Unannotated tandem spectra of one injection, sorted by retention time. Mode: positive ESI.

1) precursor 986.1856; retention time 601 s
[87.045]=40
[99.081]=48
[117.092]=36
[175.132]=34
[331.207]=23
[389.255]=37
[447.296]=52
[505.341]=49
[563.376]=41
[564.380]=20
[621.418]=50
[679.465]=67
[680.477]=30
[737.501]=98
[738.504]=27
[795.544]=56
[796.536]=28
[853.582]=59
[854.592]=27
[911.623]=49
[912.631]=21
[936.628]=19
[965.675]=28
[966.168]=34
[966.655]=26
[969.666]=27
[970.679]=23
[986.182]=100

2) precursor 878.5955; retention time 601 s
[157.109]=4
[175.129]=6
[337.099]=12
[365.134]=9
[460.348]=4
[467.316]=5
[553.326]=4
[554.372]=4
[561.497]=5
[563.397]=5
[590.060]=5
[622.449]=5
[667.809]=6
[773.636]=4
[795.548]=4
[826.566]=4
[850.072]=5
[855.597]=5
[856.103]=12
[874.100]=5
[874.607]=17
[875.643]=6
[876.049]=8
[876.132]=14
[876.618]=19
[876.685]=13
[876.974]=7
[878.601]=100

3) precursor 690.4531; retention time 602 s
[87.041]=8
[233.176]=4
[240.077]=4
[302.209]=5
[363.919]=6
[365.147]=5
[447.278]=4
[525.352]=5
[569.373]=5
[581.915]=4
[585.395]=4
[601.460]=6
[603.119]=5
[643.448]=6
[667.459]=100
[667.793]=78
[668.131]=58
[668.323]=4
[668.460]=23
[668.790]=5
[669.065]=5
[669.259]=6
[686.806]=24
[687.126]=23
[687.263]=4
[687.467]=17
[687.808]=16
[690.449]=10

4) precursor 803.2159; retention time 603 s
[81.029]=10
[81.070]=10
[87.043]=55
[117.088]=13
[145.092]=12
[157.120]=12
[229.142]=9
[258.160]=11
[325.216]=10
[365.135]=10
[667.481]=13
[679.464]=10
[723.195]=10
[783.536]=26
[783.874]=30
[784.215]=40
[784.531]=24
[799.489]=9
[799.576]=13
[799.887]=12
[800.029]=13
[800.478]=13
[800.547]=51
[800.897]=28
[801.173]=17
[801.226]=34
[801.564]=41
[803.219]=100

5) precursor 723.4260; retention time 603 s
[87.043]=17
[282.193]=9
[307.701]=6
[393.131]=5
[450.128]=7
[547.839]=5
[667.089]=12
[667.460]=97
[667.791]=100
[668.127]=59
[668.463]=39
[668.794]=24
[669.137]=9
[685.435]=26
[686.410]=7
[686.448]=16
[719.478]=6
[719.525]=8
[720.015]=12
[720.146]=11
[720.443]=9
[720.502]=20
[720.628]=5
[720.793]=6
[720.995]=6
[721.472]=10
[721.565]=10
[721.855]=6

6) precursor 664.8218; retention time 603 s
[87.044]=60
[99.080]=55
[101.096]=46
[117.091]=94
[157.122]=52
[175.132]=63
[186.124]=95
[215.146]=90
[244.166]=55
[247.829]=67
[248.164]=40
[267.177]=100
[273.189]=61
[305.871]=69
[325.219]=62
[389.251]=72
[409.268]=58
[438.290]=56
[438.791]=45
[447.291]=94
[467.313]=61
[496.331]=61
[505.334]=82
[525.355]=59
[563.376]=62
[621.418]=77
[660.131]=40
[660.471]=44

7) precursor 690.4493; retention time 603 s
[115.079]=4
[175.128]=5
[190.910]=5
[197.113]=8
[337.111]=5
[338.108]=4
[404.290]=4
[505.338]=7
[521.432]=6
[586.415]=4
[643.442]=7
[647.061]=5
[664.467]=5
[667.453]=75
[667.685]=8
[667.794]=100
[668.129]=44
[668.454]=21
[668.731]=7
[669.118]=7
[686.732]=5
[686.794]=12
[687.138]=44
[687.476]=17
[687.810]=12
[688.141]=5
[690.452]=22

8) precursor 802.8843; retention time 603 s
[81.030]=23
[87.037]=8
[99.078]=10
[117.090]=9
[203.131]=26
[233.177]=13
[261.165]=10
[306.190]=9
[337.106]=11
[351.225]=10
[667.465]=22
[667.602]=12
[667.790]=10
[668.471]=12
[783.199]=12
[783.542]=9
[783.874]=24
[784.208]=14
[784.531]=15
[799.234]=12
[799.548]=17
[800.026]=21
[800.212]=16
[800.555]=71
[800.629]=10
[800.886]=54
[801.222]=41
[802.877]=100

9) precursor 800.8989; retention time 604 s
[87.043]=100
[159.143]=59
[255.155]=63
[337.105]=79
[389.249]=45
[503.318]=45
[539.341]=53
[582.359]=59
[632.414]=48
[667.785]=58
[668.450]=51
[689.451]=41
[736.490]=43
[738.504]=49
[763.513]=46
[783.865]=72
[784.503]=40
[795.533]=55
[797.346]=61
[797.618]=58
[798.902]=84
[799.249]=44

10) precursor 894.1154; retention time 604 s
[81.030]=8
[87.045]=23
[157.121]=13
[193.122]=6
[233.173]=8
[235.167]=5
[313.207]=6
[337.118]=6
[346.927]=6
[394.946]=5
[417.257]=6
[467.323]=6
[487.853]=8
[495.832]=6
[496.318]=6
[554.353]=6
[583.436]=5
[699.978]=6
[757.529]=6
[814.535]=7
[816.047]=8
[842.249]=11
[891.142]=24
[891.634]=11
[891.709]=10
[891.865]=6
[892.156]=8
[894.123]=100

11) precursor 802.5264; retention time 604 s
[87.044]=33
[115.074]=18
[233.179]=16
[244.183]=15
[261.117]=14
[323.225]=13
[356.666]=14
[380.246]=13
[417.250]=18
[524.346]=14
[554.885]=13
[667.459]=12
[667.791]=20
[668.131]=18
[700.145]=14
[717.472]=17
[772.225]=13
[777.533]=12
[783.542]=21
[784.210]=44
[798.916]=18
[799.250]=19
[799.470]=14
[799.562]=21
[799.914]=14
[800.552]=97
[800.888]=100

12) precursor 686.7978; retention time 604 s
[81.030]=10
[117.091]=13
[171.095]=6
[229.145]=11
[273.151]=6
[305.205]=7
[305.868]=8
[337.100]=11
[345.171]=6
[409.789]=6
[438.282]=7
[447.291]=9
[501.350]=7
[505.331]=10
[561.364]=8
[667.120]=9
[667.453]=51
[667.722]=7
[667.792]=98
[668.133]=31
[668.460]=18
[683.447]=10
[683.952]=6
[684.228]=7
[684.481]=10
[684.750]=7
[685.142]=13
[686.795]=100

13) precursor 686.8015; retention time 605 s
[117.090]=6
[186.128]=9
[205.091]=6
[213.094]=6
[302.211]=6
[302.705]=6
[313.198]=8
[337.105]=9
[382.901]=6
[408.255]=6
[465.797]=6
[584.394]=8
[603.417]=8
[618.574]=8
[621.420]=6
[648.298]=6
[666.292]=5
[667.121]=6
[667.285]=6
[667.449]=31
[667.787]=35
[668.118]=42
[668.453]=15
[670.212]=7
[679.449]=6
[684.457]=11
[684.796]=12
[686.797]=100

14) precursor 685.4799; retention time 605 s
[117.092]=38
[186.124]=38
[253.146]=21
[310.305]=33
[325.227]=29
[332.215]=26
[333.218]=26
[337.104]=61
[344.228]=21
[351.228]=23
[366.123]=32
[366.153]=26
[367.140]=24
[368.140]=23
[379.230]=24
[389.252]=34
[467.316]=34
[667.454]=100
[667.789]=77
[668.132]=68
[675.128]=21
[681.232]=23
[682.973]=24
[683.435]=34

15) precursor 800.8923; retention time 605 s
[87.043]=37
[117.093]=25
[247.160]=14
[261.172]=17
[273.189]=15
[295.844]=20
[322.034]=17
[323.909]=18
[337.099]=23
[429.267]=18
[447.286]=17
[525.350]=14
[649.396]=15
[662.596]=15
[686.789]=16
[783.539]=23
[788.204]=14
[796.533]=24
[797.568]=14
[797.640]=14
[798.888]=16
[799.198]=19
[800.890]=100

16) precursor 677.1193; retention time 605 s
[87.043]=2
[337.103]=39
[338.109]=10
[339.116]=2
[365.084]=3
[365.136]=100
[366.104]=2
[366.139]=17
[673.781]=3
[675.450]=3
[677.126]=6

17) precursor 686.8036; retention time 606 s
[87.041]=6
[101.094]=6
[186.125]=7
[190.906]=6
[215.134]=8
[228.819]=7
[233.169]=8
[243.157]=6
[364.247]=6
[375.894]=5
[505.335]=9
[563.377]=7
[621.429]=7
[667.108]=6
[667.453]=30
[667.791]=48
[668.066]=7
[668.133]=31
[668.467]=13
[684.438]=11
[684.501]=6
[684.595]=6
[684.820]=8
[685.154]=21
[686.798]=100

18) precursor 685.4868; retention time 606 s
[81.030]=38
[133.081]=25
[175.140]=34
[185.119]=27
[215.145]=36
[244.163]=27
[305.891]=25
[325.218]=28
[331.740]=27
[365.132]=25
[367.147]=23
[402.946]=25
[439.298]=24
[447.301]=27
[504.308]=24
[621.412]=40
[623.781]=23
[667.456]=100
[667.800]=85
[668.091]=28
[668.132]=24
[679.463]=61
[682.775]=26
[683.445]=46
[683.961]=34

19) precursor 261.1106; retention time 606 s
[90.974]=10
[115.964]=4
[123.091]=6
[176.805]=6
[206.090]=3
[213.019]=7
[233.899]=6
[261.109]=100

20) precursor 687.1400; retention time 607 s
[81.030]=3
[87.043]=4
[115.079]=5
[117.090]=7
[157.123]=3
[186.129]=3
[215.140]=5
[233.176]=4
[273.189]=4
[282.192]=3
[305.870]=3
[358.816]=3
[365.133]=3
[422.289]=4
[447.285]=3
[458.310]=3
[561.370]=3
[667.461]=26
[667.792]=20
[668.126]=12
[668.460]=3
[679.467]=5
[680.486]=3
[684.451]=5
[684.817]=4
[685.155]=6
[685.437]=28
[687.140]=100

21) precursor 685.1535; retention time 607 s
[99.081]=40
[175.130]=47
[186.124]=70
[244.163]=40
[247.830]=36
[248.168]=76
[305.876]=79
[306.207]=45
[324.896]=37
[337.103]=54
[366.134]=82
[367.139]=61
[380.240]=64
[447.288]=54
[496.328]=60
[503.322]=37
[524.332]=35
[582.344]=40
[667.448]=43
[667.787]=50
[679.457]=39
[680.148]=43
[682.467]=38
[683.445]=76
[683.561]=38
[685.153]=100

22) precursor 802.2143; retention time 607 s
[87.043]=28
[101.095]=8
[117.091]=11
[203.128]=11
[229.159]=8
[337.097]=8
[344.906]=7
[394.762]=9
[466.821]=7
[583.395]=9
[679.454]=8
[719.495]=7
[736.085]=7
[737.507]=10
[783.877]=19
[784.214]=10
[784.953]=7
[796.557]=7
[799.229]=18
[799.518]=12
[799.567]=17
[799.907]=7
[800.041]=8
[800.549]=37
[802.208]=100

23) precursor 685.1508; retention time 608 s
[99.079]=62
[101.095]=39
[117.091]=44
[215.146]=34
[233.172]=40
[267.176]=32
[302.206]=33
[325.221]=35
[366.135]=48
[371.234]=59
[389.254]=56
[447.298]=82
[496.331]=39
[505.325]=35
[524.348]=38
[621.422]=71
[667.449]=67
[668.452]=64
[679.472]=43
[681.209]=33
[681.453]=47
[682.454]=33
[683.457]=33
[685.149]=100

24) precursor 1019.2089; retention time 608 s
[87.045]=14
[300.865]=4
[331.201]=4
[337.102]=15
[505.333]=5
[667.459]=5
[679.441]=4
[712.333]=4
[853.589]=5
[879.078]=4
[932.143]=4
[933.154]=4
[988.684]=5
[989.683]=12
[990.176]=10
[990.705]=14
[994.669]=5
[1015.224]=12
[1015.710]=12
[1016.044]=4
[1016.091]=5
[1016.227]=13
[1016.564]=4
[1016.726]=16
[1017.225]=8
[1017.618]=5
[1017.701]=59
[1019.206]=100

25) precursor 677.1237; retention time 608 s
[117.091]=5
[215.144]=2
[244.164]=2
[337.105]=51
[338.107]=9
[365.134]=100
[366.142]=13
[438.792]=3
[555.372]=2
[631.411]=2
[675.454]=3
[677.127]=26

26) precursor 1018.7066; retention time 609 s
[111.020]=2
[157.106]=3
[175.135]=3
[337.109]=2
[367.962]=2
[371.242]=3
[447.299]=4
[505.328]=4
[563.388]=2
[563.914]=3
[679.467]=3
[681.474]=3
[737.505]=3
[795.539]=3
[911.643]=2
[969.691]=2
[988.662]=4
[989.135]=2
[989.696]=5
[990.187]=2
[1015.201]=9
[1015.721]=12
[1016.230]=10
[1016.408]=2
[1016.655]=2
[1016.738]=18
[1016.836]=2
[1018.707]=100

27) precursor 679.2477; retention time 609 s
[337.104]=48
[338.110]=7
[365.136]=100
[366.139]=18
[367.141]=3
[409.264]=3
[438.296]=3
[675.940]=2
[676.793]=10
[677.125]=15
[677.409]=10
[677.448]=9

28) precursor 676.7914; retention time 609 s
[87.042]=4
[115.080]=3
[157.121]=3
[175.133]=3
[337.105]=49
[338.109]=4
[365.136]=100
[366.139]=17
[367.143]=3
[438.278]=4
[467.319]=3
[676.789]=16

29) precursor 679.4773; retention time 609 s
[99.081]=2
[117.091]=4
[175.132]=3
[215.145]=2
[337.103]=45
[338.107]=7
[339.111]=2
[365.135]=100
[366.140]=25
[367.145]=2
[445.287]=2
[641.442]=2
[676.782]=7
[677.126]=13
[677.408]=15
[677.454]=14
[677.798]=6

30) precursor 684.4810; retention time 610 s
[87.042]=36
[99.081]=34
[117.092]=75
[157.124]=42
[175.134]=53
[186.125]=30
[228.813]=34
[233.176]=38
[248.167]=42
[255.159]=50
[338.113]=41
[365.136]=49
[366.135]=97
[367.140]=37
[389.257]=59
[409.273]=41
[447.288]=43
[467.309]=43
[505.333]=59
[554.374]=34
[621.412]=48
[679.466]=100
[680.971]=60
[681.217]=42
[681.486]=30
[682.148]=31
[684.476]=75

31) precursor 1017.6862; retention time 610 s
[81.035]=5
[87.045]=13
[117.084]=7
[262.174]=5
[371.236]=5
[389.248]=6
[447.293]=13
[563.377]=8
[579.249]=4
[621.436]=5
[677.453]=8
[679.450]=8
[687.148]=5
[795.532]=8
[853.576]=7
[911.622]=8
[912.666]=5
[954.999]=6
[989.173]=13
[995.167]=8
[1013.720]=9
[1013.786]=5
[1014.737]=6
[1015.074]=5
[1015.203]=17
[1015.707]=22
[1016.136]=5
[1017.691]=100

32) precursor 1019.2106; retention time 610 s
[87.042]=3
[175.132]=2
[215.151]=2
[233.173]=2
[302.210]=2
[337.105]=2
[389.266]=2
[563.382]=2
[621.433]=3
[679.463]=3
[763.500]=2
[795.541]=2
[841.598]=2
[853.577]=2
[854.597]=3
[969.665]=2
[990.168]=2
[990.706]=2
[995.182]=2
[1015.214]=7
[1015.724]=7
[1016.236]=26
[1016.739]=22
[1017.235]=14
[1017.457]=2
[1017.507]=2
[1017.695]=42
[1019.214]=100

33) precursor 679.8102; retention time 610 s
[81.033]=3
[99.078]=3
[117.090]=4
[157.122]=3
[244.162]=3
[267.175]=3
[302.211]=2
[305.880]=3
[337.105]=50
[338.110]=9
[365.137]=100
[366.140]=23
[367.144]=8
[409.275]=5
[429.288]=3
[438.290]=3
[447.299]=5
[467.319]=4
[467.814]=2
[496.331]=4
[505.338]=7
[676.451]=3
[676.784]=15
[677.122]=20
[677.408]=17
[677.455]=13
[677.794]=5
[678.122]=3

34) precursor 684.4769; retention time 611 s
[81.032]=36
[87.044]=66
[99.080]=70
[117.090]=83
[175.133]=64
[186.124]=70
[215.149]=58
[233.175]=45
[273.187]=46
[302.208]=34
[305.873]=86
[306.210]=46
[325.222]=47
[331.220]=37
[363.917]=38
[366.139]=41
[389.250]=42
[438.292]=64
[438.788]=38
[447.294]=100
[467.309]=50
[496.836]=33
[505.334]=50
[563.381]=78
[621.425]=49
[679.464]=72
[680.468]=41
[684.473]=77

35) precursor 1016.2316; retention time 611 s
[87.042]=18
[117.091]=22
[145.085]=22
[175.131]=18
[186.121]=11
[313.203]=10
[389.261]=18
[447.300]=21
[563.377]=33
[621.424]=12
[679.463]=33
[737.492]=20
[737.535]=14
[793.525]=10
[795.562]=21
[853.584]=22
[911.627]=18
[930.634]=12
[969.658]=10
[970.685]=11
[994.684]=19
[995.190]=30
[995.657]=10
[996.200]=12
[1012.729]=13
[1013.721]=21
[1014.275]=10
[1016.234]=100

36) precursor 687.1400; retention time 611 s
[87.043]=3
[99.079]=3
[117.092]=4
[157.122]=2
[175.134]=3
[186.124]=4
[215.145]=2
[233.173]=2
[244.166]=2
[247.829]=2
[248.168]=2
[267.178]=3
[273.187]=2
[305.873]=3
[306.208]=2
[325.219]=2
[409.263]=3
[447.295]=2
[467.310]=3
[563.378]=2
[621.418]=2
[679.472]=4
[684.478]=2
[684.812]=3
[685.159]=5
[685.441]=7
[685.481]=7
[687.140]=100

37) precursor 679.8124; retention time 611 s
[81.030]=3
[87.045]=3
[108.088]=3
[115.075]=2
[117.090]=5
[244.167]=5
[247.839]=4
[313.206]=4
[325.217]=3
[331.210]=3
[337.105]=54
[338.109]=9
[365.081]=3
[365.137]=100
[366.141]=24
[367.143]=4
[438.308]=3
[447.297]=3
[467.308]=3
[496.337]=3
[525.347]=2
[563.375]=3
[621.424]=4
[676.793]=10
[677.125]=14
[677.412]=15
[677.455]=12
[677.794]=6

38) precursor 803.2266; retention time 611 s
[81.032]=3
[87.042]=11
[117.089]=5
[159.141]=3
[233.175]=5
[273.189]=4
[313.195]=4
[389.257]=5
[409.266]=3
[429.294]=3
[445.273]=4
[467.307]=3
[505.335]=5
[612.415]=3
[686.119]=3
[707.453]=4
[735.487]=3
[783.880]=5
[784.233]=4
[786.543]=4
[795.541]=4
[799.484]=3
[799.549]=3
[800.549]=13
[800.893]=18
[801.223]=22
[801.566]=15
[803.220]=100

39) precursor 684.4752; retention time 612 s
[81.031]=65
[87.044]=69
[99.079]=65
[117.091]=80
[157.121]=36
[175.131]=52
[186.124]=63
[215.147]=38
[267.179]=44
[273.189]=42
[305.875]=64
[306.209]=37
[313.197]=44
[325.219]=54
[331.215]=43
[367.144]=45
[380.750]=38
[383.929]=35
[409.272]=46
[438.790]=48
[447.290]=63
[467.311]=46
[496.833]=54
[563.378]=41
[621.423]=50
[679.462]=100
[680.480]=45
[684.473]=58

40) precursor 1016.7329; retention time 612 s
[87.046]=28
[117.093]=9
[175.133]=12
[329.193]=9
[389.255]=23
[447.296]=16
[503.313]=9
[563.396]=16
[621.417]=13
[679.465]=24
[680.463]=23
[737.496]=15
[738.500]=11
[795.551]=20
[796.542]=13
[853.584]=15
[854.597]=16
[911.637]=16
[930.640]=11
[969.668]=13
[994.683]=17
[995.190]=22
[996.701]=11
[1012.742]=12
[1013.740]=10
[1014.267]=13
[1015.206]=54
[1016.735]=100

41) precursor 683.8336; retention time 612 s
[81.031]=37
[87.044]=59
[99.083]=52
[117.090]=84
[175.133]=37
[215.145]=33
[233.177]=33
[244.166]=35
[247.829]=48
[305.872]=67
[331.229]=31
[337.106]=46
[365.137]=84
[366.142]=100
[389.249]=60
[438.291]=45
[447.295]=63
[467.307]=37
[496.331]=46
[505.336]=46
[554.374]=33
[563.366]=45
[621.423]=72
[622.427]=37
[679.465]=86
[680.467]=37
[680.723]=34
[680.972]=40

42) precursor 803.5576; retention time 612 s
[87.044]=16
[117.089]=8
[157.120]=9
[175.135]=6
[380.243]=4
[383.269]=6
[414.253]=6
[496.330]=5
[499.837]=5
[505.342]=5
[563.381]=5
[621.424]=5
[626.406]=5
[679.458]=6
[759.532]=5
[777.554]=5
[783.523]=6
[784.202]=5
[795.553]=5
[796.563]=5
[799.907]=5
[800.550]=16
[800.607]=5
[800.884]=37
[801.226]=35
[801.567]=36
[801.911]=14
[803.556]=100

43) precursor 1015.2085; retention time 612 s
[87.044]=100
[117.092]=27
[175.131]=33
[203.128]=22
[255.156]=30
[389.251]=19
[445.272]=19
[447.295]=28
[505.335]=32
[550.607]=21
[621.437]=22
[622.431]=21
[679.476]=35
[737.498]=58
[795.557]=53
[796.546]=24
[853.581]=72
[854.599]=24
[911.630]=28
[912.622]=31
[970.687]=21
[994.687]=69
[995.184]=50
[995.700]=40
[1012.657]=20
[1013.224]=66
[1013.682]=24
[1015.220]=90

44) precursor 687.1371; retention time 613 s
[81.031]=3
[87.044]=2
[117.090]=4
[175.133]=2
[186.122]=2
[215.146]=2
[233.175]=2
[247.828]=3
[267.176]=4
[302.207]=2
[305.872]=2
[389.254]=2
[409.266]=2
[438.289]=2
[447.294]=2
[467.308]=2
[496.332]=2
[505.330]=2
[525.350]=2
[563.377]=3
[621.416]=3
[679.463]=4
[679.816]=2
[684.798]=2
[685.154]=3
[685.435]=5
[685.486]=5
[687.137]=100

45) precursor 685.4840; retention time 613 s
[87.043]=49
[99.080]=44
[117.091]=100
[175.133]=55
[215.145]=43
[233.176]=46
[247.827]=51
[248.167]=37
[267.176]=51
[286.858]=33
[305.875]=50
[306.209]=46
[325.221]=35
[344.898]=33
[364.248]=34
[389.253]=51
[409.268]=77
[438.290]=47
[438.786]=36
[447.293]=76
[467.314]=73
[505.338]=77
[506.339]=33
[563.375]=41
[621.418]=78
[622.425]=34
[679.466]=76
[685.478]=94

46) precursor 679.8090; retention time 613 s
[81.031]=7
[87.044]=6
[117.091]=9
[175.133]=6
[186.123]=4
[215.142]=5
[244.166]=7
[247.834]=5
[267.177]=5
[273.185]=4
[305.871]=5
[325.223]=4
[331.215]=4
[337.105]=53
[338.109]=8
[365.137]=100
[366.138]=18
[389.247]=7
[438.291]=8
[467.315]=6
[496.328]=6
[505.338]=7
[621.411]=4
[676.784]=11
[677.121]=8
[677.409]=19
[677.455]=9
[677.785]=5

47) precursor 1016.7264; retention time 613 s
[81.032]=9
[87.043]=47
[99.078]=15
[115.074]=9
[117.091]=16
[389.242]=13
[447.289]=11
[505.333]=20
[564.389]=9
[621.414]=18
[679.458]=22
[680.468]=12
[737.503]=24
[795.543]=27
[853.583]=18
[854.570]=11
[911.615]=10
[969.687]=9
[970.664]=10
[994.675]=13
[995.171]=27
[995.667]=9
[996.174]=10
[1013.245]=13
[1013.747]=16
[1014.244]=10
[1015.212]=47
[1016.733]=100

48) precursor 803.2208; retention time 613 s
[81.030]=6
[87.041]=4
[99.081]=5
[115.074]=5
[147.116]=3
[175.128]=4
[200.124]=4
[226.950]=3
[331.235]=4
[337.107]=5
[342.219]=3
[438.780]=5
[447.296]=6
[496.823]=6
[641.933]=3
[679.455]=3
[783.904]=4
[795.541]=3
[796.231]=4
[799.568]=3
[799.616]=3
[800.034]=3
[800.548]=11
[800.893]=19
[801.231]=13
[801.576]=24
[803.219]=100

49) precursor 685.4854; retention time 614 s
[81.031]=71
[87.044]=40
[99.080]=39
[101.096]=37
[117.091]=61
[175.132]=32
[186.125]=41
[215.146]=74
[247.829]=29
[267.176]=50
[302.207]=32
[305.874]=50
[313.201]=33
[325.222]=39
[389.253]=57
[409.264]=47
[438.287]=50
[447.293]=77
[467.310]=46
[496.334]=34
[496.829]=31
[505.337]=43
[525.355]=30
[563.377]=52
[621.420]=81
[622.415]=33
[679.464]=100
[680.468]=37

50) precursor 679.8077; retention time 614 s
[81.032]=7
[87.043]=8
[99.079]=9
[117.091]=10
[175.132]=5
[233.176]=7
[244.163]=5
[247.830]=9
[267.177]=4
[273.190]=5
[305.873]=6
[337.106]=54
[338.106]=8
[365.136]=100
[366.140]=20
[380.243]=4
[389.256]=7
[409.267]=7
[438.290]=8
[447.291]=7
[467.304]=6
[496.332]=5
[505.333]=14
[563.376]=9
[621.423]=7
[676.787]=8
[677.127]=7
[677.409]=12

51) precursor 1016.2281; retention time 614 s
[87.044]=20
[99.081]=9
[117.093]=9
[175.134]=9
[203.126]=9
[261.168]=6
[447.296]=18
[505.332]=16
[563.374]=13
[621.421]=7
[622.425]=6
[679.463]=21
[680.454]=7
[737.502]=25
[738.500]=7
[795.545]=22
[853.573]=15
[911.631]=15
[912.626]=9
[969.673]=10
[994.696]=14
[995.177]=9
[995.683]=7
[996.194]=10
[1013.227]=10
[1013.754]=10
[1014.258]=11
[1016.232]=100

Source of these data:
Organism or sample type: Homo sapiens
MS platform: maXis
Study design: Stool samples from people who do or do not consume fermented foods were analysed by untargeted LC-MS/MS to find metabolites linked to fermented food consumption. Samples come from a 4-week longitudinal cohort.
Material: feces
Title: Danone fermentation study
